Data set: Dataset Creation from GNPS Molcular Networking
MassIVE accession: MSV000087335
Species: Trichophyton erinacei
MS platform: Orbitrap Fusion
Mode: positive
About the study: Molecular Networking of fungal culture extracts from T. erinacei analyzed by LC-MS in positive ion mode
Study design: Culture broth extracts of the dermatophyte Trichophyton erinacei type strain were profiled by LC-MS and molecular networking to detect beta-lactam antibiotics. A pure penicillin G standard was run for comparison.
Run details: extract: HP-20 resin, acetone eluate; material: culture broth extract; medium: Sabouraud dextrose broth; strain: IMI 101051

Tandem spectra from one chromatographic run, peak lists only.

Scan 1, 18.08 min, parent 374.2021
239.1981 [2.76]
241.2721 [5.63]
300.2341 [4.55]
310.1800 [2.12]
313.1261 [3.98]
328.2331 [100.00]
329.1901 [25.81]
330.1281 [6.19]
331.1230 [2.41]
346.2461 [12.13]
347.1901 [4.02]
355.1571 [3.87]
356.2331 [34.35]
357.1900 [10.61]

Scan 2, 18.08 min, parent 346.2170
233.0680 [6.56]
239.1421 [4.24]
261.0510 [94.14]
262.0601 [18.60]
278.0691 [13.79]
279.1181 [11.76]
285.1931 [5.87]
300.2461 [8.72]
301.1481 [3.54]
304.1790 [6.54]
318.2081 [100.00]
319.2111 [26.20]
328.1891 [90.53]
329.1671 [22.57]

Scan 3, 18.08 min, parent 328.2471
183.1321 [11.31]
185.1721 [11.83]
213.1031 [22.83]
234.1981 [10.58]
239.1781 [78.96]
240.1561 [15.72]
241.1821 [47.36]
242.1250 [13.62]
267.0880 [24.10]
286.1841 [20.07]
300.2261 [98.83]
301.2041 [20.32]
310.1951 [100.00]
311.1811 [19.80]

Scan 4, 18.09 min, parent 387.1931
119.1231 [20.54]
127.0961 [25.22]
137.0841 [5.30]
145.0471 [7.63]
203.1421 [6.47]
215.0741 [3.47]
233.1151 [17.31]
245.0751 [10.38]
263.0531 [38.77]
265.0981 [20.75]
267.1051 [4.21]
281.0881 [100.00]
282.0061 [2.10]
369.1801 [28.25]

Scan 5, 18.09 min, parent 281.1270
91.0120 [2.26]
97.0471 [27.95]
99.0241 [3.00]
109.0200 [2.67]
119.1041 [62.30]
120.1131 [2.82]
127.0321 [19.67]
137.0311 [17.44]
145.0140 [11.24]
215.0560 [7.52]
225.1181 [2.22]
233.0041 [5.96]
263.1201 [100.00]
264.0231 [7.97]

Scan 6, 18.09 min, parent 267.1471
80.9130 [3.05]
91.0540 [4.29]
93.0601 [8.34]
105.0671 [31.52]
110.9620 [2.26]
121.0491 [100.00]
129.0971 [12.34]
147.0461 [23.95]

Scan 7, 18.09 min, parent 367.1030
259.0121 [2.60]
277.0741 [100.00]
278.0100 [18.75]
349.0731 [38.31]
350.0240 [8.85]

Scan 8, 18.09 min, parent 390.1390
259.0051 [23.33]
259.8641 [4.34]
277.0561 [100.00]
278.0790 [13.68]

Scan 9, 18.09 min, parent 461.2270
293.1541 [17.98]
349.0171 [90.62]
380.3221 [10.10]
407.1271 [17.24]
416.2661 [17.52]
417.1911 [11.13]
424.2990 [14.81]
425.2411 [29.91]
432.1360 [15.67]
433.1720 [20.43]
434.1151 [20.39]
442.2231 [100.00]
443.1841 [94.53]
444.2180 [57.96]

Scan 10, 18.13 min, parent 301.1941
149.0661 [28.08]
159.0701 [34.47]
173.1211 [33.98]
185.1501 [32.23]
199.1291 [31.03]
215.1821 [32.45]
225.1771 [48.93]
227.1670 [29.37]
241.1731 [37.38]
243.1581 [83.50]
255.2270 [40.26]
265.1871 [28.54]
271.1331 [36.11]
283.2191 [100.00]

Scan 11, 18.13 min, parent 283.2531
159.0770 [18.49]
171.0790 [20.81]
173.0520 [19.30]
175.1321 [21.67]
213.1221 [22.86]
223.1631 [31.74]
225.1500 [45.04]
227.1751 [34.99]
239.2340 [14.60]
241.1661 [63.72]
255.2391 [42.09]
256.2270 [17.69]
265.2171 [100.00]
266.1050 [20.29]

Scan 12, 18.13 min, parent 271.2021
121.0810 [8.81]
159.0640 [22.58]
187.0950 [10.94]
197.1651 [11.28]
201.0941 [31.88]
203.0670 [36.91]
213.0791 [12.12]
215.1020 [8.76]
225.2150 [63.04]
226.0851 [10.28]
229.1991 [22.20]
243.1301 [12.52]
253.1691 [100.00]
254.1251 [23.02]

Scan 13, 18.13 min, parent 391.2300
209.1351 [8.78]
253.0461 [16.60]
279.1400 [8.34]
344.1891 [16.14]
345.0900 [10.97]
346.1581 [7.73]
348.1240 [7.67]
355.2941 [9.34]
362.1790 [25.07]
363.1371 [23.62]
364.2101 [22.57]
372.2010 [78.76]
373.1281 [100.00]
374.1451 [43.04]

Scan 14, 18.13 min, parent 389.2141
167.1261 [28.03]
209.1681 [4.99]
261.0500 [5.35]
291.1960 [6.06]
343.1670 [8.20]
344.1451 [19.96]
345.0461 [4.79]
346.2691 [4.92]
353.1851 [6.35]
358.1190 [4.30]
361.1591 [47.07]
362.1591 [63.38]
371.2271 [45.92]
372.2121 [100.00]

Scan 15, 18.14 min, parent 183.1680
70.1031 [5.51]
86.0951 [2.69]
127.0831 [12.44]
138.1271 [100.00]
139.1600 [9.05]
155.0991 [96.14]
156.1201 [9.31]

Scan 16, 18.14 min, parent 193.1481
70.1011 [23.00]
80.9300 [6.01]
105.0770 [36.23]
107.1321 [28.54]
108.9760 [6.58]
119.0940 [8.68]
133.0890 [21.11]
138.1141 [10.68]
151.1401 [7.79]
152.0831 [11.48]
164.1041 [12.52]
165.0921 [28.76]
166.0760 [24.56]
175.1021 [100.00]

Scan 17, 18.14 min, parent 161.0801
105.0951 [13.46]
115.0401 [18.98]
117.1011 [12.01]
133.0401 [100.00]
134.0100 [2.66]

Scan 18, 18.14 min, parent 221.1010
105.0541 [21.69]
115.0901 [20.92]
139.0941 [8.60]
142.9701 [51.37]
144.1341 [7.67]
165.1011 [9.64]
175.1501 [21.88]
177.1030 [8.82]
178.0481 [7.77]
192.1411 [7.52]
193.0741 [100.00]
194.0800 [22.28]
203.1721 [40.65]
204.1040 [7.47]

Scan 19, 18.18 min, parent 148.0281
91.0880 [2.66]
105.0740 [7.35]
119.1111 [7.71]
120.0520 [2.62]
130.0491 [100.00]
131.0931 [91.31]

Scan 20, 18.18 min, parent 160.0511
115.0901 [6.07]
117.0630 [11.56]
131.0661 [100.00]
132.0451 [6.12]
132.9180 [4.57]
142.0981 [19.21]
142.9740 [14.48]
144.0980 [2.34]

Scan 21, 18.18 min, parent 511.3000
249.1031 [6.15]
308.3361 [2.04]
333.2270 [6.30]
351.1501 [2.45]
421.3000 [13.24]
439.2610 [48.14]
456.2751 [6.71]
457.3391 [100.00]
458.5500 [3.03]
474.3281 [14.86]
475.3411 [93.65]
476.1241 [2.02]
492.2891 [18.20]
493.3741 [48.71]

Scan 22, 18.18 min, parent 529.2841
351.2320 [4.43]
417.1960 [9.95]
439.3541 [19.58]
457.2761 [53.71]
475.2921 [100.00]
476.1660 [5.39]
483.3260 [3.50]
493.3340 [78.32]
494.0410 [3.51]
501.1091 [5.14]
509.9411 [3.98]
510.6000 [8.83]
511.3040 [71.39]
512.1930 [6.68]

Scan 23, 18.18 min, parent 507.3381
211.0940 [3.00]
221.1820 [3.41]
365.2100 [4.77]
385.1811 [2.11]
435.3270 [3.17]
453.3251 [15.83]
471.3150 [39.09]
472.3391 [3.70]
488.3900 [8.01]
489.2840 [100.00]
490.1210 [2.79]

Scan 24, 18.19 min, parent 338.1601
239.0301 [2.17]
252.0131 [3.39]
266.1081 [53.27]
267.0570 [100.00]
267.9590 [17.58]
268.9290 [3.13]
285.0461 [17.50]
286.0231 [3.03]
308.1951 [13.16]
309.1600 [2.65]
319.2291 [5.05]
320.1481 [17.57]
321.1481 [5.42]

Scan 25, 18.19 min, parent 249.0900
95.0991 [6.53]
113.0580 [12.70]
119.0821 [6.66]
192.2451 [5.19]
193.1841 [6.95]
203.1551 [6.57]
204.1451 [5.93]
206.1881 [6.33]
207.0971 [8.63]
220.1341 [9.16]
221.1321 [100.00]
222.1000 [14.14]
231.1471 [18.31]
232.0430 [15.41]

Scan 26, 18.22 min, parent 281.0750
91.0480 [3.02]
97.0071 [66.80]
109.1300 [10.08]
119.0871 [98.68]
122.9300 [2.55]
126.9600 [13.59]
128.0430 [3.24]
136.9880 [19.92]
145.0520 [22.71]
215.1341 [7.86]
233.0360 [10.63]
263.0301 [100.00]
263.8701 [7.28]
272.8660 [3.34]

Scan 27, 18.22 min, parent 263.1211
97.1310 [2.97]
109.0360 [5.12]
119.0940 [38.01]
127.0190 [7.57]
232.0361 [3.20]
233.1080 [86.52]
245.0580 [100.00]
245.9280 [6.01]
247.2480 [2.01]
257.9980 [2.92]

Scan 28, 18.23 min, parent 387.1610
119.1291 [25.20]
127.0861 [20.41]
137.1081 [4.74]
145.0791 [6.71]
223.0930 [3.11]
233.1221 [19.89]
245.0531 [13.93]
263.0510 [35.45]
265.1170 [33.28]
267.1370 [3.10]
281.0981 [100.00]
281.9641 [5.28]
369.1530 [35.28]
370.1261 [3.12]

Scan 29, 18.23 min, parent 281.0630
93.0550 [4.55]
98.9870 [6.62]
109.1451 [4.76]
119.0880 [56.35]
126.9941 [6.45]
137.0791 [18.79]
144.9941 [14.29]
215.0550 [9.08]
262.1681 [2.47]
263.0571 [100.00]

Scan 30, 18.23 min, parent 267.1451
81.0640 [2.96]
90.9620 [8.67]
93.1150 [12.63]
105.0311 [19.20]
121.1131 [100.00]
129.0210 [10.03]
146.9971 [29.05]
174.9671 [2.69]
249.1261 [3.58]
260.8351 [3.60]

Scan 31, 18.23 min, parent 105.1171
78.0100 [3.69]
79.0470 [100.00]

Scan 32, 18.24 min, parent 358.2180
130.0461 [12.55]
144.1151 [19.62]
160.0771 [20.58]
162.0601 [16.88]
170.1061 [26.10]
172.1221 [50.93]
184.0440 [12.37]
188.1981 [22.16]
198.2001 [19.63]
200.1051 [57.91]
201.0831 [12.61]
218.0781 [40.55]
328.2061 [100.00]
329.1650 [35.42]

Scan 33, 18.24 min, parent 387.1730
254.0771 [5.10]
259.1400 [4.99]
261.1291 [5.05]
263.1011 [4.87]
267.2331 [5.24]
273.0470 [4.77]
305.1581 [5.79]
340.2201 [9.01]
341.1400 [10.28]
342.1821 [5.97]
358.1971 [100.00]
359.1640 [32.67]
368.2440 [19.32]
369.2121 [43.48]

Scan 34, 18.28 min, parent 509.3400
211.1211 [3.20]
349.3421 [2.04]
437.4011 [3.25]
455.3111 [12.04]
473.3371 [54.74]
490.5070 [7.17]
491.3270 [100.00]
492.3111 [2.85]

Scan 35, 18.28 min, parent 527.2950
437.2840 [2.17]
455.2931 [8.27]
473.3281 [45.58]
490.4991 [6.23]
491.3140 [100.00]
492.2131 [5.40]
508.2600 [5.87]
509.2971 [78.12]
510.2740 [10.38]

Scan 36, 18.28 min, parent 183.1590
70.0361 [5.67]
127.0941 [11.99]
138.1310 [96.19]
139.0970 [5.90]
155.1271 [100.00]
156.0921 [8.59]

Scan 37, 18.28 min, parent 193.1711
70.0131 [24.45]
81.1171 [5.30]
105.0631 [39.58]
107.0981 [35.64]
133.0981 [8.97]
135.0731 [10.02]
138.0651 [9.94]
149.9971 [6.38]
151.0471 [7.48]
152.0210 [10.14]
164.0870 [6.36]
165.0781 [24.96]
166.0921 [25.17]
175.1361 [100.00]

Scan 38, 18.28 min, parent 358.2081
144.0301 [15.39]
160.0471 [23.58]
162.0130 [14.18]
170.0290 [15.36]
172.1321 [31.74]
188.1180 [18.49]
198.1190 [21.41]
200.1051 [41.97]
218.1411 [40.94]
228.1421 [14.33]
287.1601 [16.49]
328.1851 [100.00]
329.1260 [30.10]
340.1331 [17.13]

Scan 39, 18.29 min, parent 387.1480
193.2131 [5.11]
259.1631 [6.47]
261.1611 [7.18]
280.9731 [5.41]
287.1771 [10.11]
305.0521 [9.34]
317.2610 [5.37]
340.1190 [7.87]
341.1001 [12.74]
343.2060 [5.58]
358.2191 [100.00]
359.1941 [40.45]
368.1741 [28.17]
369.2280 [46.75]

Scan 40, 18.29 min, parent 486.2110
232.1581 [4.63]
338.1371 [4.56]
412.1730 [12.67]
413.2400 [2.56]
430.1111 [4.21]
440.1721 [10.36]
441.2500 [3.51]
450.2081 [3.99]
457.2061 [4.45]
458.1871 [90.67]
459.2220 [15.88]
467.2831 [11.82]
468.1560 [100.00]
469.1441 [15.28]

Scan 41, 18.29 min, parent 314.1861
145.1581 [11.93]
171.1330 [7.28]
183.1211 [36.69]
203.0340 [10.06]
205.1400 [9.63]
215.0700 [97.71]
215.9551 [12.20]
217.1171 [38.40]
229.0951 [87.11]
230.1431 [7.62]
253.1791 [27.78]
285.1190 [9.16]
297.1331 [100.00]
298.1381 [19.46]

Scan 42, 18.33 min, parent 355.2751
109.1050 [3.86]
127.1530 [71.58]
130.8730 [2.19]
137.0960 [10.51]
155.0741 [100.00]
160.0831 [33.98]
188.1460 [2.57]
209.1891 [23.32]
237.0391 [3.92]
239.8670 [2.98]
240.9460 [3.49]
299.3260 [4.70]
311.2180 [2.27]
338.0770 [2.35]

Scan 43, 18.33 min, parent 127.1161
70.0361 [20.83]
70.9831 [16.82]
82.0881 [44.87]
98.0461 [6.48]
99.0831 [100.00]
100.0641 [4.46]
109.0300 [3.57]
110.1470 [2.06]

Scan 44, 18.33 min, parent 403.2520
279.2761 [13.21]
321.1610 [10.08]
333.2371 [10.35]
347.3181 [16.10]
356.1841 [17.53]
358.2271 [100.00]
360.1541 [20.47]
361.3690 [17.63]
374.0721 [16.77]
375.2021 [32.50]
376.2170 [15.91]
384.2751 [24.10]
385.3081 [59.96]
386.3121 [20.67]

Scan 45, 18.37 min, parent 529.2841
287.1560 [4.26]
416.1570 [9.59]
417.1230 [12.35]
421.2840 [10.42]
439.3340 [36.89]
457.3351 [74.27]
458.2451 [6.48]
474.3201 [6.20]
475.3641 [100.00]
483.2061 [16.91]
484.1341 [6.03]
493.3740 [46.09]
511.2671 [60.25]
512.0400 [6.20]

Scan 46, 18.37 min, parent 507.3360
193.1681 [3.13]
211.1211 [5.18]
347.1600 [2.60]
365.2230 [3.20]
435.2641 [4.64]
453.2410 [13.84]
470.4191 [2.22]
471.3381 [46.19]
472.1991 [2.38]
489.3130 [100.00]
490.2350 [6.17]

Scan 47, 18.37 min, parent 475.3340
211.0561 [3.03]
287.3291 [3.13]
353.1720 [3.63]
371.3621 [3.64]
377.3080 [2.59]
389.2910 [10.99]
390.2270 [3.86]
421.2801 [11.08]
438.2851 [2.47]
439.3411 [54.15]
440.2961 [11.60]
456.3591 [10.50]
457.3011 [100.00]
458.2970 [16.74]

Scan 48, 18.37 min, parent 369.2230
244.0821 [12.04]
272.1351 [10.89]
305.2211 [12.43]
313.0630 [17.32]
322.2290 [12.34]
323.1601 [32.15]
324.1941 [62.30]
325.1901 [10.96]
333.1060 [15.71]
341.1170 [29.35]
342.2061 [49.27]
350.2681 [23.38]
351.2131 [100.00]
352.1771 [44.29]

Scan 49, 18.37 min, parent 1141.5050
599.2730 [10.07]
601.3911 [10.60]
769.3080 [27.51]
770.2781 [11.19]
882.4120 [20.53]
883.3271 [11.47]
971.4011 [9.54]
995.4601 [17.10]
1010.3691 [10.14]
1028.3420 [12.50]
1113.5090 [11.76]
1114.5460 [10.53]
1123.4711 [100.00]
1124.4480 [48.75]

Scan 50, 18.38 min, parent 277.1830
161.0691 [12.46]
193.1151 [14.99]
199.1691 [10.75]
203.1490 [15.99]
220.1100 [16.63]
221.1521 [100.00]
231.2561 [11.33]
247.1211 [48.10]
248.1121 [19.04]
249.1360 [38.11]
250.0991 [65.87]
259.1290 [46.34]
260.0771 [11.63]
263.0861 [55.18]

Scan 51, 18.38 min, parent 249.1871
79.9830 [2.63]
136.1550 [100.00]
137.1461 [6.99]
154.1280 [4.94]
181.0631 [7.52]
193.1370 [7.90]
204.1821 [18.01]
205.2111 [3.00]
219.1011 [4.67]
220.0860 [4.57]
221.1761 [14.25]
222.2031 [2.69]
231.1601 [5.67]
235.1701 [6.19]

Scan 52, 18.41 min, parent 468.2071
245.1051 [6.28]
293.1471 [4.64]
311.1550 [4.74]
320.1341 [15.43]
329.1920 [9.03]
330.1560 [5.05]
347.2601 [4.41]
348.1320 [12.38]
366.0851 [26.15]
379.1161 [14.81]
432.1701 [10.60]
449.3111 [11.18]
450.2111 [100.00]
451.2431 [24.34]

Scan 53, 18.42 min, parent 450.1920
215.1470 [14.36]
311.2330 [26.10]
320.1161 [71.29]
329.2921 [48.29]
330.1180 [11.33]
338.0840 [19.70]
348.1581 [23.03]
350.0930 [10.33]
366.0891 [100.00]
367.0851 [11.43]
404.2870 [8.83]
414.1241 [13.96]
432.1890 [86.82]
433.2401 [30.81]

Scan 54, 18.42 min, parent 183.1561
70.0360 [6.23]
127.1101 [15.14]
138.1361 [98.78]
139.1121 [7.01]
155.0831 [100.00]
156.0901 [6.92]

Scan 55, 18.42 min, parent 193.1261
70.0241 [25.34]
105.0341 [22.25]
107.0811 [27.81]
119.0480 [8.92]
123.1021 [10.78]
133.1680 [19.37]
137.0421 [10.02]
138.1090 [7.50]
151.1171 [43.31]
152.0951 [14.67]
164.1271 [10.54]
165.1101 [25.68]
166.1171 [23.21]
175.1421 [100.00]

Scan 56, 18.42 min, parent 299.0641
179.0721 [12.34]
213.0171 [6.35]
227.1021 [11.79]
239.0011 [5.99]
243.0960 [16.82]
253.1261 [6.43]
255.0671 [4.31]
256.0670 [6.09]
269.0701 [5.11]
271.0760 [45.31]
271.9951 [10.77]
281.0751 [12.21]
284.0830 [100.00]
285.1360 [15.56]

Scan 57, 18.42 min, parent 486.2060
338.1860 [8.86]
398.9971 [6.03]
412.1761 [12.96]
440.1640 [6.37]
441.2581 [7.03]
442.1970 [6.83]
449.2251 [8.50]
450.2371 [8.26]
457.2281 [7.84]
458.1470 [77.15]
459.0550 [13.12]
467.2910 [43.68]
468.1391 [100.00]
469.1360 [14.10]

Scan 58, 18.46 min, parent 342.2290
158.0150 [5.00]
170.1661 [7.80]
171.1081 [5.67]
172.0981 [14.64]
174.0891 [7.09]
186.0680 [6.64]
200.1541 [31.64]
201.1541 [8.22]
202.1661 [48.02]
203.2151 [6.21]
256.1701 [6.56]
284.1851 [100.00]
285.1541 [26.88]
296.2000 [5.28]

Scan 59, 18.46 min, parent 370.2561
244.0441 [26.29]
254.2431 [8.86]
272.1801 [10.64]
286.1261 [9.02]
295.3451 [8.15]
300.1131 [29.57]
314.1280 [8.47]
324.2081 [100.00]
325.1871 [31.88]
342.2131 [58.94]
343.1541 [24.60]
351.1761 [12.24]
352.2141 [38.40]
353.1981 [22.69]

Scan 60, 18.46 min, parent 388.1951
244.0701 [35.35]
245.1231 [5.54]
254.1410 [4.04]
272.1071 [5.33]
274.1241 [4.24]
286.1301 [4.68]
300.1840 [6.60]
314.1691 [4.33]
324.2350 [14.60]
325.2401 [4.83]
342.2071 [100.00]
343.2040 [30.74]
370.2090 [38.75]
371.1871 [9.61]
